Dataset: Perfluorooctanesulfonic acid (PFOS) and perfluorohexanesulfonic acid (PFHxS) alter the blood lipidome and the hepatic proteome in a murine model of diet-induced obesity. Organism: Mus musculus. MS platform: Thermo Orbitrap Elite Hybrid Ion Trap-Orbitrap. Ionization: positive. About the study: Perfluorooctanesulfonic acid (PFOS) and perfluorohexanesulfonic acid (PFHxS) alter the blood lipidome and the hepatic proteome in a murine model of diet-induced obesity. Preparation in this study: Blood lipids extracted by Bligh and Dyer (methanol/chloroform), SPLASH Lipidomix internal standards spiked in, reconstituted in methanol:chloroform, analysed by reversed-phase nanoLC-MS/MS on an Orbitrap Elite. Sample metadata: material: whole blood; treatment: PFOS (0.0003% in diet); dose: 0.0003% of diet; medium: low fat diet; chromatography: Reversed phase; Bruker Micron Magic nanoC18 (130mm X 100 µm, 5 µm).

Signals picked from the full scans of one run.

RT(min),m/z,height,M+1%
0.15,352.267,1.1e5,-
0.15,370.314,1.0e5,-
0.15,404.977,9.2e4,-
0.15,361.267,3.9e4,-
0.45,351.177,2.3e5,-
0.45,367.172,9.1e4,-
0.45,365.284,8.9e4,-
0.45,379.172,6.2e4,-
0.45,353.157,5.9e4,-
0.45,425.213,4.4e4,-
0.45,467.101,4.1e4,-
0.45,393.188,3.2e4,-
0.51,415.051,1.3e6,-
0.51,353.070,6.0e5,-
0.51,489.070,5.9e5,-
0.51,565.069,2.3e5,-
0.51,350.287,1.2e5,-
0.51,491.066,8.3e4,-
0.51,381.188,7.3e4,-
0.51,363.177,6.3e4,-
0.51,395.258,6.3e4,-
0.51,383.295,4.5e4,-
0.58,545.315,4.6e4,-
0.70,376.259,1.0e8,23
0.70,398.241,5.6e7,22
0.70,413.073,2.3e6,-
0.70,773.493,2.0e6,40
0.70,751.511,1.9e6,49
0.70,414.072,4.3e5,-
0.70,415.069,3.4e5,-
0.70,358.248,1.8e5,-
0.70,490.070,1.5e5,-
0.76,427.088,9.7e5,22
0.76,663.453,4.1e5,51
0.76,543.099,1.8e5,-
0.76,358.071,1.8e5,-
0.76,685.434,1.7e5,-
0.76,402.981,1.5e5,-
0.76,541.120,1.3e5,-
0.82,351.091,1.5e7,4
